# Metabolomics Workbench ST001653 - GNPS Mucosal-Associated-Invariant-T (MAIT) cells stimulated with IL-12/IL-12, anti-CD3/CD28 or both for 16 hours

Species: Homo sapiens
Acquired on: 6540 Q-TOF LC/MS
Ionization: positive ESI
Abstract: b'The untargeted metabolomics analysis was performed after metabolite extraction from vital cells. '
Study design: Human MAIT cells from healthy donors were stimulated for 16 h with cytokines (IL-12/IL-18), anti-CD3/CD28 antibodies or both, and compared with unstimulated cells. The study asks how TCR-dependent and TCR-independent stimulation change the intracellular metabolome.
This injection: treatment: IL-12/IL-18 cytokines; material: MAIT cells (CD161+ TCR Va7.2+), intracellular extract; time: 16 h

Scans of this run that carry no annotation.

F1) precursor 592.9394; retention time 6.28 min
<mz_array>136.0607 280.8109 311.8232 402.3601 442.6994 494.0727 509.7026 515.8873 558.7639 560.9221</mz_array>
<intensity_array>95 25 98 18 47 100 27 40 44 22</intensity_array>

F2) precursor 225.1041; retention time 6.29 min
<mz_array>98.9463 112.9649 139.9611 141.9152 144.9247 156.8868 157.1103 163.1441 166.9583 176.1762</mz_array>
<intensity_array>90 49 72 65 90 33 26 70 100 15</intensity_array>

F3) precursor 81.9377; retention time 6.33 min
<mz_array>78.0488 81.9379</mz_array>
<intensity_array>8 100</intensity_array>

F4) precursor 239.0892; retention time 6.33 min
<mz_array>82.9584 84.9587 99.0427 99.9478 136.9879 139.8857 171.0477 180.9027 197.8878 222.0515</mz_array>
<intensity_array>45 92 79 87 45 87 65 52 66 100</intensity_array>

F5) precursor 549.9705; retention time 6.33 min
<mz_array>124.9398 136.0623 433.7921 437.3501 489.7519 510.1790 513.0468 531.9589 532.9710 549.9680</mz_array>
<intensity_array>7 100 8 6 11 14 4 15 9 5</intensity_array>

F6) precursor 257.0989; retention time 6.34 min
<mz_array>69.0959 85.9702 97.9664 128.0587 142.9078 172.8598 172.8934 174.8874 220.8788 238.8784</mz_array>
<intensity_array>10 14 100 53 12 83 17 14 18 35</intensity_array>

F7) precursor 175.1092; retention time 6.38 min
<mz_array>65.9332 71.0705 72.0821 72.9363 86.9537 92.9041 118.9173 133.9339 136.9321 150.0260</mz_array>
<intensity_array>5 48 39 37 38 66 12 56 100 22</intensity_array>

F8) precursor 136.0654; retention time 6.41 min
<mz_array>60.9853 61.0061 81.9356 109.0527 118.9176 121.0407 132.9678</mz_array>
<intensity_array>100 14 48 51 33 67 9</intensity_array>

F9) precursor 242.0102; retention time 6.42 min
<mz_array>83.0487 128.0272 138.9862 156.9928 165.8728 172.9867 180.0106 200.9107 201.2295 208.9249</mz_array>
<intensity_array>43 18 68 100 72 28 30 32 12 17</intensity_array>

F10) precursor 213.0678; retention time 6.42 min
<mz_array>72.9372 77.0366 85.9451 86.8824 98.9620 101.9370 107.0596 130.9641 139.9026 140.9128</mz_array>
<intensity_array>34 59 100 16 17 46 58 23 57 62</intensity_array>

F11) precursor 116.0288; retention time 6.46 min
<mz_array>60.9859 61.0088 71.9291 72.9872 73.0290 73.0451 74.9298 75.0009 76.9257 103.9545</mz_array>
<intensity_array>52 6 49 100 33 9 24 44 32 21</intensity_array>

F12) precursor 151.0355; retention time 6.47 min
<mz_array>67.0210 68.9820 69.0165 69.0256 69.9822 69.9972 70.9758 98.9592 104.9577 119.8689</mz_array>
<intensity_array>15 100 4 3 25 4 8 4 4 14</intensity_array>
